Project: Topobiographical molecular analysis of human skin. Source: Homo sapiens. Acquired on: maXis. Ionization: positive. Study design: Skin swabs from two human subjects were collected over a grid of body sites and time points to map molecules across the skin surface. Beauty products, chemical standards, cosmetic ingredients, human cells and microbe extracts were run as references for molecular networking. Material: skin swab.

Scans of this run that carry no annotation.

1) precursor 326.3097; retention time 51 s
110.073	54
120.079	51
123.118	64
131.115	54
139.115	54
149.140	61
154.174	56
168.187	64
174.051	59
191.163	51
192.168	49
209.095	51
220.194	54
242.140	56
257.256	51
265.255	49
267.271	182
268.268	51
284.226	54
285.279	999
286.285	187
300.933	49
303.291	92
304.298	79
317.310	102
318.315	44

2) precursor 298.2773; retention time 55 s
95.085	63
103.075	63
107.079	58
111.120	132
121.101	113
123.123	77
125.100	80
129.090	63
136.060	69
137.132	69
139.143	63
149.131	83
152.029	61
169.153	66
177.094	61
177.167	102
219.211	69
239.238	457
240.241	96
249.961	61
251.167	61
257.247	999
258.247	589
275.256	187
276.260	94
281.055	66
281.258	69
283.175	61

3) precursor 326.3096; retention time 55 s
109.105	55
122.112	52
123.115	63
125.096	63
125.134	112
128.966	60
140.943	55
142.166	63
151.145	77
153.119	57
163.141	52
177.159	60
181.032	52
181.157	60
187.966	52
205.032	68
209.195	60
212.159	57
219.204	60
230.032	57
265.274	74
267.268	307
268.269	99
283.265	88
285.277	999
286.280	200
303.292	222
306.118	60

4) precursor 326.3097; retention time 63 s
96.082	70
107.083	89
109.103	81
123.118	85
128.062	78
133.087	218
137.133	85
153.124	70
158.124	74
159.133	78
173.152	89
180.177	85
181.155	78
183.205	70
187.170	81
213.014	78
215.202	63
233.209	78
247.247	70
250.266	70
257.071	74
267.265	403
268.267	74
285.277	999
286.282	163
295.197	70
303.284	122
304.298	70

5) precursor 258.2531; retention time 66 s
89.059	396
98.104	471
101.060	490
103.075	999
107.085	358
109.100	716
116.113	452
122.107	547
124.121	415
131.105	434
132.101	830
137.133	377
139.116	377
145.118	377
150.137	415
151.067	490
153.127	396
159.137	641
163.131	377
170.931	396
175.118	377
188.176	622
202.046	396
205.177	471
215.144	377
225.188	528
230.213	452
256.262	792

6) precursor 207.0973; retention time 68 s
91.054	118
102.046	48
103.052	43
115.053	274
117.057	239
118.062	185
119.069	41
129.057	72
130.064	152
132.082	97
142.064	144
143.073	183
144.081	165
145.084	43
146.059	409
147.063	72
148.071	41
159.091	156
160.095	61
163.939	47
170.059	43
184.113	47
188.070	999
189.074	104

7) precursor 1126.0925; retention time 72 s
115.055	43
132.086	58
144.082	58
146.056	97
159.091	41
170.059	54
188.070	560
189.073	110
203.064	45
205.097	999
206.100	237
239.121	41
279.108	41
280.268	50
433.945	82
530.027	50
790.989	54
800.697	45
851.538	47
870.733	52
922.018	441
922.995	71
924.000	41
930.527	41
991.474	41

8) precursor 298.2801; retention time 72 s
95.087	65
97.100	59
118.094	62
121.044	71
123.116	62
125.096	80
137.091	74
139.152	83
143.106	71
145.123	65
165.161	71
181.160	59
186.001	59
202.193	62
203.943	59
221.230	62
222.238	62
237.215	68
239.237	154
240.243	133
256.737	89
257.055	68
257.247	999
258.252	296
259.093	62
274.935	62
275.260	293
289.275	114

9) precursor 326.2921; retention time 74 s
93.072	58
95.085	82
99.113	58
103.055	47
109.105	47
111.118	54
116.078	47
120.079	47
135.118	56
137.138	56
137.154	47
139.103	47
152.156	47
167.096	56
196.182	49
199.171	47
267.265	285
268.269	72
280.901	49
283.273	54
285.102	49
285.179	49
285.277	999
286.280	257
291.231	51
303.287	257
304.292	75
317.302	51

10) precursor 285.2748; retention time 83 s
95.088	390
103.076	406
111.117	531
117.092	953
123.125	500
131.106	547
135.115	734
145.123	625
146.126	375
149.134	468
153.128	375
153.159	359
165.163	359
167.183	390
173.156	796
193.059	422
195.176	671
201.188	999
215.204	765
225.107	656
229.220	484
233.209	593
243.231	781
257.253	453
261.238	703
268.268	593
275.257	359
283.108	437

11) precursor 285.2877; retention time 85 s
93.069	297
95.087	416
101.057	690
103.074	999
109.100	690
115.076	274
117.088	500
125.098	535
131.106	523
132.114	309
135.119	512
138.061	285
153.131	713
159.132	452
173.009	297
173.151	440
174.154	285
181.159	297
187.167	285
215.201	380
243.235	393
244.236	309
247.238	309
257.245	297
265.251	297
268.258	285
283.031	285
283.152	404

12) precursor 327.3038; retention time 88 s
93.084	76
97.100	89
103.077	139
109.100	96
111.118	76
113.134	82
115.082	96
133.108	66
135.120	66
137.128	69
145.099	69
149.137	79
151.148	69
153.132	66
167.173	66
183.208	66
187.167	105
190.046	73
195.170	69
247.948	92
261.245	73
267.269	178
285.278	999
286.282	379
303.288	250
304.289	119
307.239	86
317.308	148
